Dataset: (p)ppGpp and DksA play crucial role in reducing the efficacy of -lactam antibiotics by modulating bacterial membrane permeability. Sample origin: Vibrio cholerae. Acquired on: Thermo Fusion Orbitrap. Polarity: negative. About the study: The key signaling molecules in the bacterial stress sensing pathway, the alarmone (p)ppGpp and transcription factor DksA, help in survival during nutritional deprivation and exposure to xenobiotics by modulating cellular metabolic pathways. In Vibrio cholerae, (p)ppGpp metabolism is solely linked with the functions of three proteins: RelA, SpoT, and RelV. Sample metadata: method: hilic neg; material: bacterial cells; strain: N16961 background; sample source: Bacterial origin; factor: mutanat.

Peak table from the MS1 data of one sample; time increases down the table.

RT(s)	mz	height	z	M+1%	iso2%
122	220.9380	1.1e4	-	-	-
122	643.6616	1.1e4	-	-	-
122	870.6792	1.1e4	-	-	-
122	876.0053	1.0e4	-	-	-
122	698.6615	1.0e4	-	-	-
122	949.2451	1.0e4	-	-	-
122	461.6584	1.0e4	-	-	-
122	604.9977	9.9e3	-	-	-
122	804.0020	9.8e3	-	-	-
122	589.3264	9.8e3	-	-	-
122	986.3251	9.6e3	-	-	-
122	393.2781	9.5e3	-	-	-
122	426.9885	9.3e3	-	-	-
122	353.9876	8.8e3	-	-	-
122	339.9475	7.1e3	-	-	-
124	785.0031	4.4e4	-	-	-
124	839.5045	3.4e4	1	46	-
124	834.6782	2.9e4	3	83	-
124	355.9846	2.7e4	-	-	-
124	678.3310	2.7e4	-	-	-
124	978.6829	2.6e4	-	-	-
124	873.3422	2.3e4	-	-	-
124	436.4881	2.2e4	-	-	-
124	91.9665	2.1e4	-	-	-
124	551.9940	2.0e4	-	-	-
124	785.6686	2.0e4	-	-	-
124	768.0012	2.0e4	-	-	-
124	199.9702	1.9e4	-	-	-
124	365.2466	1.9e4	-	-	-
124	874.0080	1.9e4	-	-	-
124	786.3339	1.9e4	-	-	-
124	479.9918	1.8e4	-	-	-
124	872.0100	1.7e4	-	-	-
124	218.9409	1.7e4	-	-	-
124	678.9966	1.7e4	-	-	-
124	842.9855	1.6e4	-	-	-
124	802.0055	1.6e4	-	-	-
124	275.4812	1.5e4	-	-	-
124	500.9877	1.5e4	-	-	-
124	305.9769	1.5e4	-	-	-
124	384.4833	1.5e4	-	-	-
124	587.3289	1.4e4	-	-	-
124	214.9085	1.4e4	-	-	-
124	675.0022	1.3e4	-	-	-
124	836.7576	1.3e4	-	-	-
124	846.9799	1.3e4	-	-	-
124	871.3451	1.2e4	-	-	-
124	352.9890	1.2e4	-	-	-
124	405.9920	1.1e4	-	-	-
124	839.7537	1.1e4	2	57	-
124	479.3257	1.1e4	-	-	-
124	819.0084	1.1e4	-	-	-
124	821.0043	1.0e4	-	-	-
124	748.3364	9.4e3	-	-	-
124	728.0060	9.0e3	-	-	-
124	483.3199	6.8e3	-	-	-
125	116.0351	4.0e4	-	-	-
125	129.0192	3.9e4	-	-	-
125	986.9901	1.2e4	-	-	-
127	75.0086	5.2e4	-	-	-
127	115.0399	4.5e4	-	-	-
127	128.0351	3.2e4	-	-	-
127	100.0039	2.8e4	-	-	-
127	102.0195	2.5e4	-	-	-
127	88.0038	2.2e4	-	-	-
127	142.0508	2.1e4	-	-	-
127	148.0073	1.4e4	-	-	-
127	173.0819	1.4e4	-	-	-
127	159.0662	1.2e4	-	-	-
127	185.0091	1.1e4	-	-	-
127	145.0869	1.0e4	-	-	-
127	131.0712	9.5e3	-	-	-
127	130.0508	8.5e3	-	-	-
129	265.1326	4.8e4	-	-	-
129	112.0402	3.8e4	-	-	-
129	115.9205	3.1e4	-	-	-
129	186.9829	3.1e4	-	-	-
129	177.0403	2.7e4	-	-	-
129	166.9752	2.3e4	-	-	-
129	96.9220	2.2e4	-	-	-
129	158.0822	1.7e4	-	-	-
129	241.1195	1.4e4	-	-	-
129	250.0392	1.3e4	-	-	-
129	161.8422	1.3e4	-	-	-
129	215.0198	1.1e4	-	-	-
129	211.0725	8.9e3	-	-	-
129	130.9974	8.8e3	-	-	-
129	202.9605	8.4e3	-	-	-
129	168.9722	8.2e3	-	-	-
129	113.0606	7.7e3	-	-	-
129	160.8436	7.6e3	-	-	-
129	366.1804	7.2e3	-	-	-
129	183.1026	7.2e3	-	-	-
129	127.0763	6.9e3	-	-	-
129	182.0458	6.9e3	-	-	-
129	117.0555	6.5e3	-	-	-
131	336.6915	5.3e4	-	-	-
131	245.0603	3.6e4	-	-	-
131	556.4920	3.3e4	-	-	-
131	265.1481	3.3e4	-	-	-
